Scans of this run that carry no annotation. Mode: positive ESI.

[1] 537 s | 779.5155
779.516 (100), 117.096 (10), 447.296 (5), 175.138 (5), 233.177 (4), 157.107 (4), 607.365 (4), 157.127 (3), 505.336 (3), 563.373 (3)

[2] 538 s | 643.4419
117.096 (100), 389.251 (64), 447.296 (55), 175.138 (47), 505.333 (44), 99.086 (43), 563.380 (40), 233.179 (34), 133.091 (32), 157.125 (28)

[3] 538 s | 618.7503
615.742 (100), 615.408 (72), 616.072 (67), 505.333 (35), 117.095 (33), 616.409 (29), 389.254 (28), 447.298 (20), 563.373 (18), 331.212 (16)

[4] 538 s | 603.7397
117.096 (100), 447.298 (60), 601.057 (57), 389.256 (54), 87.050 (48), 505.334 (43), 600.735 (41), 233.178 (38), 601.394 (38), 115.081 (36)

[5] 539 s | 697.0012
117.096 (100), 447.296 (73), 175.137 (61), 389.253 (61), 693.460 (48), 505.337 (47), 563.379 (47), 693.788 (39), 621.418 (36), 233.176 (36)

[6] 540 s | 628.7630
117.096 (100), 175.138 (84), 447.291 (69), 389.249 (66), 331.105 (58), 505.339 (48), 133.092 (46), 87.051 (45), 625.397 (44), 115.080 (44)

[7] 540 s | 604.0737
601.069 (100), 600.734 (60), 389.252 (58), 601.404 (48), 117.096 (39), 601.735 (36), 447.296 (30), 87.050 (27), 563.377 (22), 175.138 (20)

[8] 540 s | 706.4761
706.468 (100), 117.096 (61), 175.137 (50), 133.090 (42), 99.086 (34), 670.455 (28), 177.115 (23), 184.078 (23), 87.050 (21), 233.179 (18)

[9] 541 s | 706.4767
706.469 (100), 117.097 (86), 133.090 (67), 175.137 (42), 99.086 (41), 89.066 (37), 184.079 (31), 157.126 (30), 177.116 (24), 670.960 (23)

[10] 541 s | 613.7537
611.391 (100), 611.890 (65), 117.096 (46), 447.296 (41), 175.137 (40), 133.090 (38), 389.253 (34), 355.072 (32), 505.332 (31), 177.117 (30)

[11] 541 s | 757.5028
757.502 (100), 117.096 (10), 175.137 (6), 186.127 (6), 115.081 (4), 233.177 (4), 737.468 (4), 505.296 (4), 157.126 (3), 621.384 (3)

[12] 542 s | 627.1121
355.073 (100), 223.067 (57), 299.064 (45), 285.011 (38), 356.074 (30), 371.103 (22), 359.030 (21), 624.740 (21), 225.047 (20), 357.068 (19)

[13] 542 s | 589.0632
299.143 (100), 300.145 (62), 586.390 (57), 301.155 (42), 586.054 (40), 586.720 (29), 447.293 (25), 117.097 (19), 389.255 (19), 505.332 (16)

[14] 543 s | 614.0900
611.392 (100), 117.097 (80), 447.293 (69), 611.895 (65), 505.334 (65), 389.253 (54), 355.073 (52), 349.187 (49), 175.137 (46), 133.090 (39)

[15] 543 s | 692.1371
117.096 (100), 133.092 (84), 175.138 (81), 177.117 (56), 233.176 (54), 99.085 (48), 505.333 (47), 157.128 (45), 447.288 (42), 87.050 (40)

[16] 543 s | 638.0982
635.151 (100), 117.096 (64), 87.049 (52), 133.091 (49), 635.415 (48), 175.138 (46), 635.070 (45), 447.297 (44), 636.153 (43), 505.334 (33)

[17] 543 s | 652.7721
649.751 (100), 650.422 (96), 117.097 (95), 649.416 (76), 133.092 (72), 175.135 (71), 630.414 (65), 505.334 (60), 389.259 (56), 115.081 (53)

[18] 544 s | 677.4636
117.096 (100), 133.091 (97), 175.138 (91), 674.444 (88), 99.086 (64), 157.128 (63), 674.779 (52), 521.332 (51), 393.216 (46), 115.080 (44)

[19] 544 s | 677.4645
117.097 (100), 133.091 (92), 175.138 (83), 89.066 (72), 99.087 (68), 115.080 (62), 674.444 (54), 87.050 (54), 347.206 (53), 505.335 (46)

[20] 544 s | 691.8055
117.097 (100), 175.137 (98), 133.091 (96), 233.179 (74), 505.335 (69), 688.783 (66), 99.087 (60), 688.448 (56), 447.288 (54), 689.450 (52)

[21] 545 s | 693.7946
693.791 (100), 117.096 (16), 175.138 (10), 447.294 (9), 133.092 (8), 313.202 (8), 691.743 (8), 389.254 (7), 692.087 (7), 177.120 (7)

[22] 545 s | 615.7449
615.741 (100), 447.299 (17), 389.253 (14), 117.095 (14), 505.330 (12), 563.378 (9), 175.138 (8), 331.211 (7), 133.090 (7), 349.189 (7)

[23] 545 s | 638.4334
117.097 (100), 87.051 (94), 447.297 (61), 175.136 (55), 505.340 (50), 635.144 (49), 157.128 (44), 635.414 (44), 133.090 (41), 615.408 (41)

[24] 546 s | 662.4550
117.096 (100), 175.138 (78), 133.091 (73), 659.439 (62), 505.332 (55), 660.104 (54), 115.081 (53), 233.177 (51), 447.295 (47), 389.251 (40)

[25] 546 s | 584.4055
299.143 (100), 117.096 (57), 447.298 (45), 389.254 (44), 582.372 (40), 582.876 (26), 301.161 (25), 175.137 (25), 505.335 (24), 331.213 (20)

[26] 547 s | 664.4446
664.438 (100), 447.290 (13), 117.096 (12), 133.090 (11), 661.410 (7), 175.138 (7), 661.755 (7), 662.421 (7), 609.756 (7), 157.128 (7)

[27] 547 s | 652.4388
649.431 (100), 649.764 (85), 650.099 (72), 650.430 (28), 117.097 (17), 650.765 (14), 389.254 (14), 447.297 (10), 175.138 (10), 505.330 (9)

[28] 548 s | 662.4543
117.096 (100), 659.432 (68), 175.138 (64), 133.091 (61), 447.295 (54), 563.374 (52), 177.117 (50), 115.080 (46), 389.251 (43), 433.270 (34)

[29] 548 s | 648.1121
117.096 (100), 645.088 (93), 133.092 (72), 175.138 (67), 89.066 (63), 644.762 (56), 157.128 (55), 447.292 (52), 645.431 (49), 115.080 (47)

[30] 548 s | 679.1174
679.118 (100), 505.338 (15), 447.293 (13), 389.253 (13), 677.414 (13), 117.095 (10), 563.385 (9), 133.091 (9), 175.138 (8), 621.419 (7)

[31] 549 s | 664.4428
664.440 (100), 117.097 (14), 175.138 (12), 447.296 (12), 133.090 (10), 505.336 (9), 389.253 (8), 609.409 (8), 563.375 (8), 621.418 (7)

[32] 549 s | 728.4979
728.501 (100), 117.096 (10), 447.295 (9), 505.338 (7), 563.377 (6), 389.254 (6), 175.137 (6), 621.419 (4), 679.459 (4), 186.129 (4)

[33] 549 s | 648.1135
117.097 (100), 175.137 (96), 133.090 (66), 389.250 (63), 645.089 (56), 505.335 (52), 563.379 (50), 99.087 (50), 447.292 (49), 644.758 (47)

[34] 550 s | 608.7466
447.296 (100), 389.254 (99), 117.096 (77), 505.335 (74), 175.136 (73), 313.202 (66), 563.370 (46), 331.213 (40), 333.160 (35), 133.093 (34)

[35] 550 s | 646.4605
117.097 (100), 447.294 (83), 389.254 (70), 505.331 (65), 643.403 (61), 644.418 (55), 175.138 (54), 644.756 (53), 177.118 (48), 563.376 (46)

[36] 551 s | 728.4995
728.500 (100), 447.293 (8), 117.096 (7), 389.251 (7), 505.335 (6), 563.377 (6), 621.419 (5), 175.137 (5), 679.462 (4), 233.179 (4)

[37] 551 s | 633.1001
117.096 (100), 389.252 (78), 175.136 (70), 563.374 (64), 447.296 (63), 177.118 (57), 505.338 (53), 233.177 (51), 115.081 (50), 621.411 (45)

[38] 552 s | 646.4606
117.096 (100), 644.421 (91), 447.296 (75), 389.256 (71), 563.379 (71), 175.137 (64), 644.086 (62), 505.336 (60), 644.755 (54), 621.420 (48)

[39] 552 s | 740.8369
117.097 (100), 175.137 (70), 737.505 (48), 133.092 (46), 447.295 (42), 233.178 (40), 438.288 (39), 115.079 (36), 157.127 (34), 177.117 (33)

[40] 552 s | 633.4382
117.096 (100), 447.296 (95), 505.333 (68), 389.253 (66), 175.138 (45), 87.050 (42), 563.371 (39), 349.187 (36), 621.414 (35), 407.227 (33)

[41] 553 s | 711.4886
117.096 (100), 133.091 (81), 175.137 (55), 89.065 (44), 708.131 (40), 177.118 (39), 115.081 (37), 233.180 (37), 708.460 (36), 157.127 (34)

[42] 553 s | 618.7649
117.096 (100), 175.136 (91), 447.293 (81), 99.087 (69), 133.091 (68), 505.332 (68), 615.411 (62), 389.257 (55), 87.050 (52), 115.081 (49)

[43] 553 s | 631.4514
447.292 (100), 117.096 (99), 505.332 (86), 629.745 (76), 629.409 (70), 389.251 (66), 563.378 (56), 349.186 (54), 175.138 (52), 581.355 (45)

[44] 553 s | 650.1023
650.098 (100), 117.096 (22), 447.292 (22), 389.253 (22), 505.337 (16), 621.421 (15), 648.438 (15), 563.378 (15), 175.138 (13), 469.291 (12)

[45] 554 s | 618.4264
389.253 (100), 117.097 (94), 447.292 (80), 563.380 (72), 175.138 (64), 505.337 (59), 615.403 (51), 115.081 (46), 157.127 (43), 595.362 (42)

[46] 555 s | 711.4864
117.096 (100), 133.090 (61), 175.138 (55), 99.087 (44), 89.065 (35), 87.049 (34), 233.177 (31), 447.293 (31), 166.094 (28), 177.117 (28)

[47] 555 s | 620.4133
620.413 (100), 447.295 (11), 389.256 (10), 117.097 (10), 505.339 (9), 175.138 (9), 595.367 (6), 563.377 (6), 454.288 (6), 313.204 (6)

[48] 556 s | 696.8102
117.096 (100), 133.091 (79), 157.128 (72), 175.139 (63), 115.081 (58), 177.117 (54), 505.335 (51), 89.066 (45), 447.292 (42), 563.367 (40)

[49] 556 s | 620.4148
620.414 (100), 447.296 (14), 389.254 (14), 117.097 (12), 505.338 (10), 313.202 (8), 133.090 (7), 563.386 (7), 175.137 (6), 233.177 (6)

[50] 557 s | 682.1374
117.096 (100), 679.447 (99), 175.137 (76), 679.113 (67), 133.091 (58), 157.127 (50), 177.116 (46), 505.329 (43), 99.085 (40), 447.294 (38)

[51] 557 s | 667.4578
664.441 (100), 117.097 (80), 87.050 (78), 133.091 (74), 664.105 (71), 175.138 (63), 505.336 (49), 447.294 (42), 99.085 (38), 664.775 (37)

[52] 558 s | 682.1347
175.138 (100), 117.096 (92), 133.090 (84), 99.086 (68), 157.126 (60), 679.459 (59), 447.290 (59), 679.109 (45), 505.333 (45), 389.252 (39)

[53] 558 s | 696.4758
693.455 (100), 117.096 (74), 693.121 (70), 175.137 (49), 389.252 (45), 447.296 (43), 621.416 (38), 133.091 (38), 563.378 (36), 505.333 (34)

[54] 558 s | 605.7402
605.737 (100), 447.297 (14), 389.255 (13), 117.097 (11), 603.410 (9), 505.338 (8), 461.293 (8), 490.313 (7), 403.257 (7), 371.244 (7)

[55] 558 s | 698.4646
698.463 (100), 117.096 (13), 447.294 (12), 505.336 (10), 133.091 (8), 621.418 (8), 696.473 (8), 389.253 (8), 175.138 (7), 563.375 (7)

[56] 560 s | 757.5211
757.522 (100), 117.097 (10), 447.294 (10), 505.336 (9), 175.137 (9), 389.253 (8), 563.375 (7), 621.419 (7), 679.464 (5), 737.505 (5)

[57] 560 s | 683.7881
683.787 (100), 447.294 (15), 117.096 (14), 505.335 (11), 175.138 (10), 389.251 (10), 563.378 (9), 133.091 (8), 491.308 (6), 549.353 (6)

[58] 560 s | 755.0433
117.096 (100), 175.136 (76), 447.294 (68), 505.337 (65), 563.376 (57), 389.253 (57), 621.420 (50), 233.178 (49), 679.463 (42), 157.127 (36)

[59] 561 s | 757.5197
757.521 (100), 447.295 (10), 117.096 (10), 389.253 (9), 563.380 (8), 505.336 (8), 175.137 (8), 621.418 (6), 679.463 (6), 186.128 (6)

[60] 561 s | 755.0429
117.096 (100), 175.137 (96), 447.294 (82), 389.254 (82), 505.336 (76), 233.178 (69), 563.376 (67), 621.419 (65), 679.460 (52), 115.080 (47)

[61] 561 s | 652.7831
117.095 (100), 447.294 (89), 175.137 (75), 505.331 (72), 389.253 (65), 649.430 (63), 133.091 (62), 157.129 (56), 649.765 (56), 563.381 (55)

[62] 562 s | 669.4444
669.445 (100), 117.095 (19), 447.292 (16), 505.335 (15), 389.252 (14), 563.375 (13), 621.416 (9), 175.136 (9), 133.092 (8), 87.051 (8)

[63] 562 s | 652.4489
447.294 (100), 117.096 (77), 175.136 (76), 649.429 (67), 389.253 (64), 649.091 (57), 563.372 (56), 505.337 (55), 621.417 (54), 349.185 (40)

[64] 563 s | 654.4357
654.435 (100), 447.295 (12), 505.334 (11), 389.247 (11), 175.137 (9), 117.096 (9), 563.371 (9), 133.090 (8), 621.417 (6), 233.177 (5)

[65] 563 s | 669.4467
669.444 (100), 505.338 (20), 447.295 (19), 389.253 (16), 621.418 (14), 117.096 (14), 393.212 (13), 175.137 (13), 563.376 (10), 440.270 (9)

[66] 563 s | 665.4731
663.767 (100), 663.434 (90), 117.096 (34), 447.295 (26), 389.255 (24), 175.138 (23), 505.338 (21), 393.210 (18), 563.375 (15), 115.081 (13)

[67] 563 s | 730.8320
117.096 (100), 175.138 (96), 133.091 (85), 727.473 (70), 727.809 (62), 728.505 (58), 177.117 (53), 728.995 (46), 99.086 (41), 233.179 (40)

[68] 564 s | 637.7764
175.138 (100), 447.292 (93), 117.097 (80), 635.415 (79), 635.665 (79), 563.376 (71), 635.916 (70), 621.418 (65), 505.338 (65), 389.254 (64)

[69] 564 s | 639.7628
639.762 (100), 117.096 (10), 447.293 (9), 505.337 (9), 637.426 (8), 637.682 (8), 389.254 (8), 175.137 (7), 563.379 (7), 637.933 (6)

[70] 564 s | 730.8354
117.096 (100), 727.477 (55), 133.091 (49), 175.137 (43), 727.813 (42), 728.497 (41), 99.085 (38), 729.005 (33), 115.081 (32), 157.126 (32)

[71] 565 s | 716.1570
117.096 (100), 133.091 (75), 713.137 (75), 175.138 (75), 713.465 (59), 712.801 (45), 177.118 (43), 115.080 (43), 87.049 (42), 233.178 (38)

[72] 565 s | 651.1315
649.093 (100), 648.757 (87), 649.426 (73), 447.294 (39), 117.096 (33), 389.248 (27), 563.371 (25), 175.137 (24), 505.334 (23), 621.422 (23)

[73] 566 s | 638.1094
389.254 (100), 447.292 (92), 117.096 (86), 634.749 (75), 505.336 (67), 621.424 (63), 563.378 (59), 175.138 (57), 635.665 (56), 635.088 (44)

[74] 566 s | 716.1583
117.097 (100), 175.138 (68), 133.091 (54), 712.468 (41), 99.087 (41), 713.136 (40), 233.179 (38), 177.117 (37), 89.065 (33), 87.050 (31)

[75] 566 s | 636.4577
634.417 (100), 634.082 (79), 634.751 (62), 447.296 (57), 117.096 (54), 389.252 (46), 505.334 (44), 563.379 (40), 175.137 (35), 621.418 (33)

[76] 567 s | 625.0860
625.085 (100), 389.251 (11), 447.294 (9), 505.336 (8), 117.096 (7), 622.031 (7), 175.139 (6), 563.379 (5), 621.422 (5), 461.292 (5)

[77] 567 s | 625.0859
625.085 (100), 447.297 (13), 505.335 (10), 117.096 (10), 175.138 (8), 389.255 (8), 621.422 (8), 563.376 (5), 313.202 (5), 609.385 (5)

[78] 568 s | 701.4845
698.455 (100), 698.957 (61), 699.459 (39), 175.138 (32), 117.096 (29), 157.127 (23), 133.091 (22), 698.128 (18), 389.249 (13), 699.967 (13)

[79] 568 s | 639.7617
639.761 (100), 447.296 (15), 505.339 (12), 389.254 (11), 563.379 (10), 637.437 (10), 117.096 (10), 637.684 (9), 621.421 (9), 637.934 (8)

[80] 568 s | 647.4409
625.086 (100), 117.096 (73), 624.752 (69), 175.137 (69), 447.295 (66), 505.336 (57), 389.254 (55), 563.377 (49), 625.421 (33), 647.433 (33)

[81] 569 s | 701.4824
698.455 (100), 698.957 (61), 117.096 (42), 447.296 (30), 699.456 (27), 698.124 (26), 175.137 (26), 505.331 (25), 133.091 (24), 621.418 (19)

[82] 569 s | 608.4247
447.295 (100), 389.254 (94), 505.336 (92), 117.096 (73), 563.379 (69), 175.137 (55), 605.397 (49), 371.244 (45), 449.276 (43), 507.315 (42)

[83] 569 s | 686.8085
117.097 (100), 175.138 (88), 685.216 (80), 683.446 (77), 684.963 (70), 683.793 (46), 133.090 (46), 115.081 (43), 447.291 (42), 389.252 (42)

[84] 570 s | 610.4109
610.410 (100), 447.293 (11), 505.339 (10), 389.255 (10), 117.096 (7), 563.376 (7), 439.285 (7), 175.137 (7), 449.274 (6), 313.206 (5)

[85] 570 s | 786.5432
786.543 (100), 447.296 (8), 117.096 (8), 505.338 (8), 563.377 (8), 389.253 (7), 621.421 (6), 679.462 (6), 175.137 (5), 186.128 (4)

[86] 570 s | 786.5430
786.542 (100), 505.337 (10), 447.295 (9), 117.096 (8), 563.377 (8), 621.419 (7), 389.253 (7), 679.460 (6), 175.138 (5), 737.502 (5)

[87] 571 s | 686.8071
117.097 (100), 175.138 (91), 447.294 (77), 683.447 (67), 389.254 (63), 684.958 (61), 505.332 (55), 621.422 (54), 133.091 (49), 683.784 (48)

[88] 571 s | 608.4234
447.295 (100), 389.253 (85), 117.098 (79), 605.064 (74), 605.402 (72), 505.337 (66), 563.379 (45), 175.138 (44), 605.738 (40), 391.235 (38)

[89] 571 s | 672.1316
117.096 (100), 669.437 (99), 175.137 (74), 669.108 (74), 115.080 (59), 389.254 (55), 447.292 (55), 669.932 (53), 133.091 (50), 505.335 (49)

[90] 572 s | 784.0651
781.185 (100), 780.849 (81), 781.520 (68), 447.295 (50), 505.337 (49), 117.096 (47), 175.137 (45), 563.378 (41), 621.420 (40), 389.254 (40)

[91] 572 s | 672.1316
117.097 (100), 669.435 (87), 175.137 (85), 505.333 (78), 669.111 (74), 447.292 (72), 133.092 (64), 563.375 (64), 668.777 (57), 621.417 (53)

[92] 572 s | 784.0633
781.182 (100), 780.850 (78), 781.518 (73), 447.294 (61), 117.096 (54), 505.336 (52), 563.377 (48), 389.253 (45), 175.136 (45), 621.421 (40)

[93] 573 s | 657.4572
654.435 (100), 117.096 (81), 175.138 (80), 654.769 (75), 654.101 (71), 115.080 (69), 133.091 (65), 157.128 (62), 389.253 (45), 449.274 (43)

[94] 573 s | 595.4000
595.399 (100), 447.295 (10), 505.334 (8), 389.253 (7), 117.096 (6), 405.249 (4), 313.201 (4), 417.266 (4), 463.289 (4), 579.370 (4)

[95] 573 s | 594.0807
447.295 (100), 389.253 (80), 505.336 (75), 117.096 (68), 579.376 (60), 563.383 (59), 175.137 (49), 521.329 (48), 591.380 (44), 405.250 (43)

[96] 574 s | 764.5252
764.528 (100), 117.096 (23), 438.292 (20), 737.503 (18), 447.295 (18), 467.313 (18), 175.137 (16), 496.333 (15), 563.379 (15), 621.418 (14)

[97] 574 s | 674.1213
674.118 (100), 447.291 (18), 505.331 (16), 389.247 (15), 117.096 (12), 563.374 (12), 621.417 (11), 175.137 (10), 349.186 (9), 313.204 (9)

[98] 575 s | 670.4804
668.103 (100), 668.439 (98), 668.773 (72), 447.291 (52), 505.332 (45), 117.096 (45), 563.373 (41), 389.250 (38), 175.137 (34), 621.416 (33)

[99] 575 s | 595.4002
595.399 (100), 447.293 (14), 389.253 (8), 446.287 (8), 405.247 (7), 505.338 (7), 117.096 (7), 563.376 (6), 175.138 (5), 417.269 (5)

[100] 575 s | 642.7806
117.096 (100), 639.422 (76), 175.137 (58), 389.250 (58), 640.413 (57), 447.294 (57), 563.377 (51), 505.336 (47), 639.166 (47), 157.127 (46)

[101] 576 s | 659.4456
659.442 (100), 447.293 (16), 505.337 (13), 389.252 (12), 117.096 (12), 175.137 (10), 621.420 (10), 563.377 (10), 483.308 (7), 133.091 (7)

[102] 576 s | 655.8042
653.425 (100), 653.763 (78), 654.099 (69), 447.294 (65), 117.096 (56), 563.378 (43), 389.253 (42), 505.335 (42), 175.138 (40), 621.422 (32)

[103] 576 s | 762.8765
761.164 (100), 760.831 (80), 447.296 (69), 737.499 (69), 117.096 (63), 467.312 (60), 679.460 (56), 175.137 (51), 505.336 (49), 496.331 (49)

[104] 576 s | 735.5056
117.096 (100), 175.136 (79), 732.489 (79), 732.150 (75), 731.815 (61), 133.091 (58), 115.080 (50), 233.178 (49), 157.129 (47), 177.115 (45)

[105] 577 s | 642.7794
389.251 (100), 117.096 (91), 447.294 (76), 505.337 (68), 175.137 (66), 563.378 (63), 621.417 (63), 640.413 (52), 639.422 (50), 99.086 (37)

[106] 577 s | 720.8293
117.097 (100), 133.091 (89), 717.809 (76), 717.473 (68), 175.138 (64), 99.086 (50), 115.082 (50), 157.127 (47), 718.144 (42), 233.179 (39)

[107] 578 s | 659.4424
659.441 (100), 117.097 (17), 505.337 (16), 447.293 (16), 389.252 (14), 563.376 (12), 621.419 (10), 653.408 (8), 133.091 (7), 512.326 (7)

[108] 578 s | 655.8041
653.428 (100), 653.763 (97), 654.098 (69), 447.294 (33), 389.253 (28), 117.096 (21), 505.336 (19), 563.378 (19), 175.138 (17), 621.420 (16)

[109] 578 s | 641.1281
638.754 (100), 639.086 (92), 447.295 (83), 639.421 (80), 175.138 (71), 389.253 (56), 117.095 (56), 505.333 (48), 563.378 (46), 621.420 (45)

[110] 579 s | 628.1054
447.292 (100), 117.096 (99), 505.333 (86), 389.254 (84), 621.419 (66), 175.138 (65), 563.379 (64), 623.400 (58), 133.092 (49), 157.126 (49)

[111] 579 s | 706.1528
117.097 (100), 702.799 (92), 703.135 (83), 133.091 (73), 175.138 (62), 703.467 (45), 115.081 (44), 177.116 (39), 99.086 (37), 703.802 (37)

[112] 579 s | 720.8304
717.471 (100), 117.096 (99), 175.136 (74), 717.140 (73), 717.811 (60), 133.091 (57), 157.127 (49), 99.086 (44), 447.293 (41), 233.179 (41)

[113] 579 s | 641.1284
639.089 (100), 638.755 (100), 639.421 (70), 447.296 (33), 389.253 (28), 563.376 (25), 505.335 (24), 175.137 (24), 117.097 (23), 621.419 (21)

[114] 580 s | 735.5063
732.150 (100), 731.813 (99), 732.485 (74), 117.096 (46), 505.338 (36), 175.137 (31), 732.818 (31), 133.091 (30), 447.295 (29), 679.458 (29)

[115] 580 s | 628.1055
447.295 (100), 389.253 (71), 117.096 (67), 505.336 (65), 563.376 (55), 621.414 (50), 175.137 (48), 623.398 (45), 565.359 (44), 391.233 (37)

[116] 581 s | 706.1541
117.095 (100), 702.798 (79), 175.138 (71), 703.133 (53), 505.334 (47), 133.091 (45), 447.295 (42), 157.127 (41), 703.470 (36), 702.465 (35)

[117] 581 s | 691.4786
117.096 (100), 175.138 (100), 688.459 (97), 688.123 (81), 688.793 (78), 133.091 (74), 157.128 (64), 87.049 (61), 115.080 (61), 689.450 (56)

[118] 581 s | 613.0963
447.295 (100), 389.252 (77), 505.336 (73), 117.096 (70), 563.377 (56), 175.137 (50), 521.329 (41), 463.291 (38), 579.379 (38), 405.248 (37)

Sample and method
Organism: Mus musculus
MS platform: impact
Study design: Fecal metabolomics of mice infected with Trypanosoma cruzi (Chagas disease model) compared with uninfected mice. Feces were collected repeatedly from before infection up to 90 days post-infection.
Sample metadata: latitude and longitude as deposited: 32.84 N, 117.26 W; health: healthy; method: LC-MS C18 positive ESI, maXis Impact; time: day 90 post-infection; infection phase: post; extract: 50% methanol; material: feces; treatment: uninfected control
Tags: Chagas, fecal, Trypanosoma cruzi
